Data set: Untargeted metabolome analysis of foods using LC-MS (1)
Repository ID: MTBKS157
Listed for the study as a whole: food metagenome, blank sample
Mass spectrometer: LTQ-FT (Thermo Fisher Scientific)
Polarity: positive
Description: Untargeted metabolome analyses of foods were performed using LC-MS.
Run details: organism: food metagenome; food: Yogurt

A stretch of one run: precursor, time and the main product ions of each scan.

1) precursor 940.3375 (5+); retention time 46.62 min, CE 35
+++ (over 30%):
887.815 902.169 917.232 990.199 1065.464 1080.339 1117.996 1145.630 1183.365 1991.871
++ (10 to 30%):
894.568 994.630 1202.863 1986.798

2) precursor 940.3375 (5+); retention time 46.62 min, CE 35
+++ (over 30%):
1886.458 1937.547 1951.125 1955.696 1965.881 1968.172 1992.696
++ (10 to 30%):
1848.097 1935.482 1959.706 1981.306 1983.225 1993.485 1997.236

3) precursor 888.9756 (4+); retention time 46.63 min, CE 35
+++ (over 30%):
834.785 1047.209 1080.948 1118.627
++ (10 to 30%):
1013.922 1074.993 1084.933
+ (up to 10%):
975.233 1013.281 1109.165 1109.890 1112.349 1983.025 1993.912

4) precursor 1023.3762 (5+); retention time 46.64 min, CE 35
+++ (over 30%):
914.544 977.837 991.835 1000.484 1006.034 1055.149 1094.299 1169.541 1219.201 1222.064 1322.119
++ (10 to 30%):
963.509 1078.876 1284.203

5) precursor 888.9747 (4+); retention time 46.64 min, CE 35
+++ (over 30%):
834.699 1047.056 1080.764 1118.546 1997.928
++ (10 to 30%):
830.215 1013.540 1074.761 1084.879 1109.307 1112.589 1944.072 1998.610 1999.733

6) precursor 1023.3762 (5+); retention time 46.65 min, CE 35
+++ (over 30%):
1940.618 1973.450 1977.207 1992.546 1996.426
++ (10 to 30%):
1897.982 1905.610 1921.591 1930.235 1962.955 1972.785 1974.663 1984.445 1993.847

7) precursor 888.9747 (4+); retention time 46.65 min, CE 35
+++ (over 30%):
834.828 1047.362 1081.074 1118.830
++ (10 to 30%):
1013.654 1074.984 1085.036 1109.821 1118.185 1938.426
+ (up to 10%):
1112.415 1113.130 1966.284 1971.185

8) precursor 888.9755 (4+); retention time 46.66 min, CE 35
+++ (over 30%):
834.806 1047.336 1080.952 1084.964 1118.657
++ (10 to 30%):
869.280 1013.464 1014.095 1074.932 1109.373 1112.659 1959.663 1977.347 1992.087

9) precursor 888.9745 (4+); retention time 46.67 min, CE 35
+++ (over 30%):
834.702 1047.150 1080.887 1118.543 1974.707 1976.079
++ (10 to 30%):
1013.462 1074.823 1084.857 1112.582 1972.534 1985.537
+ (up to 10%):
1109.084 1970.197

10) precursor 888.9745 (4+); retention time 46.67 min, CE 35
+++ (over 30%):
834.879 1047.363 1081.101 1085.011 1118.864
++ (10 to 30%):
1013.456 1014.088 1075.038 1109.441 1112.593 1118.237 1946.191 1991.492
+ (up to 10%):
1974.214

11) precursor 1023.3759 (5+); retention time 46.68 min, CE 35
+++ (over 30%):
1925.599 1951.007 1960.831 1972.077 1972.765 1990.515 1997.035
++ (10 to 30%):
1953.598 1981.309 1983.152 1989.501 1993.660 1995.075 1999.424

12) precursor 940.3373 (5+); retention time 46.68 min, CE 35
+++ (over 30%):
887.827 902.153 917.115 1065.418 1080.650 1117.960 1145.695 1183.519
++ (10 to 30%):
894.576 990.077 1037.298 1080.010 1947.586 1978.193

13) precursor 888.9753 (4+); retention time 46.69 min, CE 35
+++ (over 30%):
834.757 1047.294 1080.933 1118.664
++ (10 to 30%):
1013.698 1074.870 1084.983 1109.429 1112.617 1951.927 1974.767 1978.135
+ (up to 10%):
830.275 1979.186

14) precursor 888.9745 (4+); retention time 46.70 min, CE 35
+++ (over 30%):
834.727 1047.184 1080.773 1118.535
++ (10 to 30%):
1013.445 1074.873 1084.748 1109.362 1112.500
+ (up to 10%):
830.143 975.144 1922.290 1923.892 1929.316

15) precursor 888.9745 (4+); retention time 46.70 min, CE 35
+++ (over 30%):
834.919 1047.420 1081.103 1118.679
++ (10 to 30%):
1013.686 1074.964 1085.040 1109.326
+ (up to 10%):
1007.942 1112.675 1119.467 1935.147 1973.870 1992.253

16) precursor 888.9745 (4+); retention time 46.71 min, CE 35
+++ (over 30%):
834.633 1047.191 1118.489 1921.780 1936.807 1940.722 1953.690 1999.967
++ (10 to 30%):
1109.441 1925.316 1964.006 1967.932 1974.946 1988.760

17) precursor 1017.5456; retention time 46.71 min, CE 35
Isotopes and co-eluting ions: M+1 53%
+++ (over 30%):
640.461 787.471 886.519
++ (10 to 30%):
868.458
+ (up to 10%):
323.269 509.447 543.422 622.315 656.456 700.408 769.476 858.603 869.519 999.474

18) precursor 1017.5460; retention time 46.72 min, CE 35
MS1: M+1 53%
+++ (over 30%):
640.456 787.450 886.502
++ (10 to 30%):
868.528
+ (up to 10%):
323.388 509.307 543.370 608.367 622.557 656.469 700.380 769.375 858.535 999.512

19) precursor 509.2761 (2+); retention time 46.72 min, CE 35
+++ (over 30%):
378.168 434.686 443.663 640.466 700.424 886.477
++ (10 to 30%):
318.154 475.291 543.480
+ (up to 10%):
231.065 333.227 491.305 500.321 787.476

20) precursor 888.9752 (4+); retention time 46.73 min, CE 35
+++ (over 30%):
834.957 1047.634 1081.110 1118.567 1119.176
++ (10 to 30%):
1013.513 1014.280 1046.972 1075.038 1084.938 1085.635 1109.403 1112.931 1928.161

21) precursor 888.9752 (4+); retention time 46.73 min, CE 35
+++ (over 30%):
1910.993
++ (10 to 30%):
1047.153 1118.560 1914.252 1923.289 1930.632 1933.578 1940.569 1946.094 1951.317 1978.282 1979.789 1993.123 1998.296

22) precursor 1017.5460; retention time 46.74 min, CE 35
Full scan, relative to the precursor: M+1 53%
+++ (over 30%):
640.485 641.526 787.464 788.553 886.649 887.504
++ (10 to 30%):
869.447 1000.560
+ (up to 10%):
509.385 656.322 657.376 701.393 770.522 868.571

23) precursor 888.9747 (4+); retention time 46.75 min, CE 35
+++ (over 30%):
834.676 1046.954 1080.692 1084.744 1118.370 1974.266 1996.395 1999.048 1999.955
++ (10 to 30%):
1013.440 1112.392 1932.381 1947.812 1979.515

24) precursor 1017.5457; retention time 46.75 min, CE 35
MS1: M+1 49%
+++ (over 30%):
640.448 787.522 886.458
++ (10 to 30%):
868.443
+ (up to 10%):
323.182 491.412 509.294 543.375 622.488 656.461 700.340 769.456 858.565 999.544

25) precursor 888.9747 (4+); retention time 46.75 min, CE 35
+++ (over 30%):
834.966 1047.179 1081.136 1118.894
++ (10 to 30%):
1013.604 1047.842 1075.072 1085.141
+ (up to 10%):
830.500 942.414 975.377 1014.287 1109.802 1112.733

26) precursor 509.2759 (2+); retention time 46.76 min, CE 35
+++ (over 30%):
378.175 434.661 443.637 640.491 700.478 886.498
++ (10 to 30%):
318.103 543.431 787.446
+ (up to 10%):
231.044 333.073 475.207 500.304 769.405

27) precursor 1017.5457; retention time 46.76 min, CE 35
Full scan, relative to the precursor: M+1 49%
+++ (over 30%):
640.481 641.550 787.431 788.502 886.512 887.477
++ (10 to 30%):
869.440
+ (up to 10%):
509.367 656.372 700.352 701.390 868.393 999.646 1000.567

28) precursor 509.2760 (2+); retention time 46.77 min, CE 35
+++ (over 30%):
378.111 434.708 443.685 640.485 700.349 886.556
++ (10 to 30%):
475.320 500.225 543.422 787.505
+ (up to 10%):
231.013 318.194 333.187 769.415

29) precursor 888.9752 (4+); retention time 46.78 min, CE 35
+++ (over 30%):
834.901 1047.400 1081.193 1084.990 1118.586 1119.261
++ (10 to 30%):
830.409 869.373 942.255 1013.687 1075.099 1109.536 1113.312 1948.795

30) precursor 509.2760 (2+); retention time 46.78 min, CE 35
+++ (over 30%):
378.088 434.789 443.747 640.474 700.340 886.444
++ (10 to 30%):
318.137 333.082 500.389 543.399 641.551 887.502
+ (up to 10%):
701.440 787.383

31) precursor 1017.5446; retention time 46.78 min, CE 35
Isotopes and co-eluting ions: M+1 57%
+++ (over 30%):
640.460 641.444 787.437 788.487 886.466 887.474
+ (up to 10%):
491.395 656.373 700.423 769.491 868.397 869.455 999.466 1000.640

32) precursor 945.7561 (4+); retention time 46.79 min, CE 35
+++ (over 30%):
1810.848 1886.862 1913.211 1954.042 1954.816 1961.289 1973.620 1975.318 1976.513 1977.457 1978.144 1986.832 1990.461 1996.536

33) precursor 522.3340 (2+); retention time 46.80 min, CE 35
+++ (over 30%):
470.318 574.373 897.627
++ (10 to 30%):
449.299 513.399 784.529 898.684
+ (up to 10%):
260.214 364.428 450.057 514.078 575.408 680.535 785.527

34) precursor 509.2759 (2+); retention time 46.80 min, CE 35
+++ (over 30%):
378.073 434.827 443.802 640.468 700.362 886.455
++ (10 to 30%):
318.310 475.283 500.261 543.443 641.479 787.474 887.423
+ (up to 10%):
701.395

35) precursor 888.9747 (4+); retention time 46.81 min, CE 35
+++ (over 30%):
835.095 1047.594 1119.019
++ (10 to 30%):
1013.700 1075.161 1080.996 1081.620 1085.002 1085.670
+ (up to 10%):
830.646 1014.375 1109.437 1112.807 1976.057

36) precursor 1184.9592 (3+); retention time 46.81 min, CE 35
+++ (over 30%):
1515.560 1620.742
++ (10 to 30%):
1080.954 1109.325 1165.753 1334.511 1336.595 1948.261 1983.582 1991.587 1992.774 1998.451
+ (up to 10%):
1348.107 1980.664

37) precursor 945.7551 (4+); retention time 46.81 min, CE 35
+++ (over 30%):
1909.108 1931.017 1965.167 1973.530 1974.492 1979.300 1984.150 1984.940 1987.343 1989.500
++ (10 to 30%):
1911.785 1943.295 1959.064 1969.474

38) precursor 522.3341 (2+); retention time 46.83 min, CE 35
+++ (over 30%):
470.322 574.384 784.536 897.611
++ (10 to 30%):
449.306 513.559 898.654
+ (up to 10%):
260.149 364.323 392.837 575.406 680.434 785.563 793.552

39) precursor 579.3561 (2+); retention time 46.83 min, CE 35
+++ (over 30%):
470.295 506.411 688.409 898.537 1011.604
++ (10 to 30%):
478.274 570.694 1012.688
+ (up to 10%):
260.147 449.895 471.267 680.563 689.460 899.738

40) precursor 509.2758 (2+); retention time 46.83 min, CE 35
+++ (over 30%):
378.115 434.805 443.677 640.454 700.372 886.433
++ (10 to 30%):
318.286 333.133 475.266 500.383 543.424 641.534 701.477 787.551

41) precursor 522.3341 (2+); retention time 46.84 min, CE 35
+++ (over 30%):
470.349 574.406 897.611 898.744
++ (10 to 30%):
449.491 471.467 513.633 575.524 784.542 785.578
+ (up to 10%):
260.158 364.297 499.894 680.497

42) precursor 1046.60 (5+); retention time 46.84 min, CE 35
+++ (over 30%):
681.424 899.604 1879.781 1924.769 1965.301 1966.318 1974.363 1992.326 1993.493 1997.484
++ (10 to 30%):
1980.036 1982.154 1984.624 1991.413

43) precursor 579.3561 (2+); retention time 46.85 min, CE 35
+++ (over 30%):
470.333 506.435 688.452 898.545 1011.635
++ (10 to 30%):
478.298 680.517 1012.749
+ (up to 10%):
260.169 449.814 561.985 570.377 689.421 899.620

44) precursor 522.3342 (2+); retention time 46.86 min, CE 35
+++ (over 30%):
470.319 574.367 784.509 897.617
++ (10 to 30%):
449.318 898.709
+ (up to 10%):
260.167 364.335 449.947 513.229 513.998 575.376 680.462 785.700

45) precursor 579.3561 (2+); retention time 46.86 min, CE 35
+++ (over 30%):
470.380 506.533 688.419 898.589 1011.590 1012.650
++ (10 to 30%):
260.264 471.304 478.315 570.631 689.463 899.564
+ (up to 10%):
449.920 680.440

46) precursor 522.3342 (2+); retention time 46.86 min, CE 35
+++ (over 30%):
470.330 574.421 897.600 898.632
++ (10 to 30%):
449.456 471.490 513.762 575.503 784.497 785.586
+ (up to 10%):
260.203 364.431 680.458 681.413

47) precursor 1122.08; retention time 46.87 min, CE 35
+++ (over 30%):
990.118

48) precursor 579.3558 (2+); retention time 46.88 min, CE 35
+++ (over 30%):
470.364 506.432 688.452 898.592 1011.603
++ (10 to 30%):
689.514 1012.632
+ (up to 10%):
260.182 449.751 471.363 478.295 561.818 570.582 680.451

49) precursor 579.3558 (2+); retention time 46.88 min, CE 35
+++ (over 30%):
470.345 506.523 688.466 898.538 1011.665 1012.655
++ (10 to 30%):
471.306 478.320 571.101 689.450 899.713
+ (up to 10%):
260.192 570.339 680.460

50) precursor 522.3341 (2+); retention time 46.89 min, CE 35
+++ (over 30%):
449.529 470.341 574.376 784.497 897.630 898.616
++ (10 to 30%):
513.610 575.431 785.542
+ (up to 10%):
260.131 364.320 393.137 471.303 680.398

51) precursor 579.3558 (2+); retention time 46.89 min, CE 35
+++ (over 30%):
470.332 506.588 688.417 689.465 898.505 1011.602 1012.671
++ (10 to 30%):
471.332 478.351 570.673 680.481 899.560 1013.620
+ (up to 10%):
260.211

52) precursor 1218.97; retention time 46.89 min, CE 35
+++ (over 30%):
1158.947 1188.719 1189.455
++ (10 to 30%):
634.542 742.820 954.287 1110.728 1159.827 1161.493 1162.869 1170.917 1174.906 1185.742 1202.698

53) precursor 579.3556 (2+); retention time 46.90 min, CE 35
+++ (over 30%):
470.328 506.555 688.426 689.421 898.542 1011.627 1012.655
++ (10 to 30%):
471.393 478.356 570.563 899.655
+ (up to 10%):
260.179 492.504 680.512

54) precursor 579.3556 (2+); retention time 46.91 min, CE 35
+++ (over 30%):
470.335 506.574 688.466 689.531 898.605 1011.651 1012.703
++ (10 to 30%):
471.394 570.693 899.587 1013.742
+ (up to 10%):
260.235 478.290 507.516

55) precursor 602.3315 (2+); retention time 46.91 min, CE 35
+++ (over 30%):
536.838
++ (10 to 30%):
480.350 959.610
+ (up to 10%):
245.192 498.979 522.836 528.110 537.768 584.556 591.316 593.431 613.318 741.495 812.550

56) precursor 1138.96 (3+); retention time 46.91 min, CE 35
+++ (over 30%):
1063.093
++ (10 to 30%):
1950.788 1978.897 1998.546
+ (up to 10%):
1020.778 1078.307 1275.267 1943.438 1946.635 1949.235 1952.114 1970.399 1975.496 1989.275

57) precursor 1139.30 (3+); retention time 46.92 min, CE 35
+++ (over 30%):
1063.298
++ (10 to 30%):
1020.908 1275.469
+ (up to 10%):
1032.606 1057.327 1078.164 1078.858 1259.701 1326.024 1594.177 1957.396 1977.249 1989.300 1996.455

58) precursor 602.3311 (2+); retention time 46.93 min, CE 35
+++ (over 30%):
536.809
++ (10 to 30%):
480.343 959.595
+ (up to 10%):
471.396 499.015 522.889 527.988 555.516 584.428 593.417 613.391 741.559 812.500 1072.750

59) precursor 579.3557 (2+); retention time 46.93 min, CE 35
+++ (over 30%):
470.346 506.535 688.458 689.412 1011.619 1012.662
++ (10 to 30%):
471.385 570.635 898.607 899.577 1013.634
+ (up to 10%):
260.099 478.402 690.536

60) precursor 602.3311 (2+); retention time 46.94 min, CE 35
+++ (over 30%):
536.960
++ (10 to 30%):
480.419 959.559
+ (up to 10%):
392.234 471.491 522.981 527.860 528.555 584.668 593.558 741.479 812.524 813.573 960.598

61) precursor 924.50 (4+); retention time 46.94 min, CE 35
+++ (over 30%):
887.049 1018.832 1965.082 1984.045 1995.435
++ (10 to 30%):
794.732 891.705 1913.425 1938.865 1956.899 1973.138 1982.694 1989.029 1999.276

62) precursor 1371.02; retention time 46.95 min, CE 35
+++ (over 30%):
690.062 1022.242 1117.034 1167.801 1289.719 1292.903 1331.004 1341.403 1348.497 1352.686
++ (10 to 30%):
521.052 589.438 1234.917 1332.572

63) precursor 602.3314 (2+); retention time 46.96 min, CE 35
+++ (over 30%):
536.834
++ (10 to 30%):
480.334 959.545
+ (up to 10%):
392.361 522.871 527.855 528.515 555.467 579.418 584.330 591.278 593.496 741.435 812.553

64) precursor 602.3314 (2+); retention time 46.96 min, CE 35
+++ (over 30%):
536.988
++ (10 to 30%):
480.506 959.539
+ (up to 10%):
463.237 499.056 523.005 527.884 528.619 579.366 584.520 593.389 741.482 812.461 960.628

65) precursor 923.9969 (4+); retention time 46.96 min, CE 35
+++ (over 30%):
886.878 891.382 1018.744
++ (10 to 30%):
640.448 794.735 969.664 1931.198
+ (up to 10%):
787.488 862.135 866.592 1126.301 1955.170 1962.666 1997.345

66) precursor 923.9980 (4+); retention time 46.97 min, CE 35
+++ (over 30%):
1967.985 1982.584 1986.818 1998.869
++ (10 to 30%):
1863.783 1936.856 1942.791 1946.416 1956.456 1958.199 1959.057 1974.540 1983.381 1997.474

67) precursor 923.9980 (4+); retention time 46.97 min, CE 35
+++ (over 30%):
886.959 1018.851
++ (10 to 30%):
640.488 794.694 891.503 969.827 1945.169
+ (up to 10%):
845.064 866.819 1149.529 1954.215 1974.821 1978.901 1990.114

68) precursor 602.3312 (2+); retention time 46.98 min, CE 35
+++ (over 30%):
536.966
++ (10 to 30%):
480.453 959.536
+ (up to 10%):
245.239 463.333 523.029 528.165 579.401 593.340 741.498 812.487 813.523 960.552 1072.669

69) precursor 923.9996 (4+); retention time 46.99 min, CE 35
+++ (over 30%):
1982.034 1983.044 1985.734 1988.150 1996.095 1997.573
++ (10 to 30%):
886.689 1018.664 1870.261 1894.631 1923.988 1951.310 1970.842 1994.891

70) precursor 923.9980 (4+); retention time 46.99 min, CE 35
+++ (over 30%):
886.807 891.416 1018.715
++ (10 to 30%):
640.443 794.668 969.706
+ (up to 10%):
862.194 866.695 887.593 893.154 1019.410 1149.216 1956.578 1968.734

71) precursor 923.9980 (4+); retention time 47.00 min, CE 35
+++ (over 30%):
887.026 891.498 1018.859
++ (10 to 30%):
640.438 794.836 969.843
+ (up to 10%):
787.440 862.328 866.865 1149.190 1312.677 1946.079 1956.994 1976.293

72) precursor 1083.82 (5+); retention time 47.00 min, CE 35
+++ (over 30%):
818.796 945.340 1063.853 1166.686 1347.502 1417.137 1417.948 1908.533 1933.234 1988.883 1998.791
++ (10 to 30%):
1021.355 1348.295 1966.518

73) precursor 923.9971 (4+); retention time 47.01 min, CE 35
+++ (over 30%):
1919.921 1962.314 1992.009 1992.851
++ (10 to 30%):
1917.629 1931.555 1950.759 1963.928 1974.470 1993.922 1998.517
+ (up to 10%):
1958.585 1981.201 1987.043

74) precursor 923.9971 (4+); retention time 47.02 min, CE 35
+++ (over 30%):
886.970 1018.856
++ (10 to 30%):
640.471 794.708 891.499 969.835
+ (up to 10%):
787.535 862.269 866.851 1126.224 1149.246 1155.467 1312.803 1982.616

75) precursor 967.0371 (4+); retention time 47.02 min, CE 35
+++ (over 30%):
905.724 924.674 937.928 1042.244 1142.615 1212.705 1957.651
++ (10 to 30%):
802.779 909.728 990.172 1386.596 1827.725 1983.892 1995.201

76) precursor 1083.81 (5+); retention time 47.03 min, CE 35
+++ (over 30%):
818.812 945.423 963.941 964.686 1020.907 1063.798 1166.458 1202.324 1347.484 1416.974 1417.867 1871.620 1963.215 1974.182

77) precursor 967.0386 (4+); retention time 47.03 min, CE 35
+++ (over 30%):
1926.208 1932.352 1993.086
++ (10 to 30%):
1212.375 1931.600 1958.647 1964.419 1966.857 1968.477 1969.203 1975.756 1981.301 1988.547 1997.485

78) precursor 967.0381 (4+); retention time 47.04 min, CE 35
+++ (over 30%):
905.724 924.721 937.946 1042.186 1142.568 1212.653
++ (10 to 30%):
898.705 909.653 990.081 1094.841 1151.803 1203.295 1358.000 1386.539

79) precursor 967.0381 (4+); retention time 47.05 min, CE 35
+++ (over 30%):
905.868 924.830 938.035 1042.286 1142.653 1212.602 1980.247
++ (10 to 30%):
909.921 990.302 1151.777 1203.457 1213.210 1386.527 1977.843

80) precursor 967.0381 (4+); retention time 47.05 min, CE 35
+++ (over 30%):
1885.293 1903.684 1933.153 1960.928 1968.300 1990.019
++ (10 to 30%):
1142.417 1212.455 1916.110 1951.531 1954.657 1974.427 1998.155 1999.045

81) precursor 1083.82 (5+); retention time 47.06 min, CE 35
+++ (over 30%):
818.758 945.333 964.390 1020.808 1037.156 1145.431 1166.898 1201.793 1347.967 1417.128 1418.048 1956.297 1988.884
++ (10 to 30%):
999.764

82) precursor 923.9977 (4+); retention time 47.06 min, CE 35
+++ (over 30%):
887.081 1018.989
++ (10 to 30%):
640.471 794.822 891.545 969.921
+ (up to 10%):
641.616 787.499 844.921 862.234 866.838 888.272 1312.644 1977.979

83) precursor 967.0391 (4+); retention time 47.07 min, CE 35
+++ (over 30%):
905.749 924.706 937.895 1042.243 1142.629 1212.603
++ (10 to 30%):
909.688 989.955 1151.786 1203.341 1357.899 1386.337 1972.763 1994.408

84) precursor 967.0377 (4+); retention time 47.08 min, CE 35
+++ (over 30%):
1142.393 1212.501 1920.595 1963.183 1973.068 1979.662 1985.173 1987.114 1988.005 1993.323 1998.466
++ (10 to 30%):
1042.251 1931.006 1952.928

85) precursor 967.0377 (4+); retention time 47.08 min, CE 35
+++ (over 30%):
905.808 924.792 938.018 1042.322 1142.721 1212.727 1980.544
++ (10 to 30%):
802.719 909.800 1151.793 1203.369 1386.526 1960.784 1971.594

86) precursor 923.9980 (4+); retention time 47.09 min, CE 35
+++ (over 30%):
887.112 1019.001
++ (10 to 30%):
640.483 794.842 891.516 969.937
+ (up to 10%):
787.450 862.557 866.861 888.150 1951.524 1972.481 1990.281 1997.053

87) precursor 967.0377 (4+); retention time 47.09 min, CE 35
+++ (over 30%):
905.892 924.857 938.099 1042.551 1142.799 1212.851
++ (10 to 30%):
909.806 990.304 1041.943 1094.766 1151.799 1203.613 1358.057 1386.550

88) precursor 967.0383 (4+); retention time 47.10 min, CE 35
+++ (over 30%):
905.828 924.877 937.991 1042.465 1142.737 1212.711
++ (10 to 30%):
909.864 990.273 1151.751 1203.365 1357.995 1386.630 1937.291 1969.466

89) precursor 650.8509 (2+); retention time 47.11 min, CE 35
+++ (over 30%):
463.207 594.388 707.421 838.492 1071.507
++ (10 to 30%):
1001.493
+ (up to 10%):
230.158 300.087 418.315 435.256 560.445 689.431 741.410 804.395

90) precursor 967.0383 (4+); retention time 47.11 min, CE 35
+++ (over 30%):
905.917 924.899 938.161 1042.448 1142.760 1212.870
++ (10 to 30%):
909.907 990.176 1151.830 1203.452 1301.482 1386.679 1990.063 1992.326

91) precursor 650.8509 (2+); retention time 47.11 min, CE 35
+++ (over 30%):
463.156 594.393 707.382 838.503 1071.527
++ (10 to 30%):
230.191 708.334 839.539 1001.524 1072.564
+ (up to 10%):
300.124 435.346 595.393 741.502
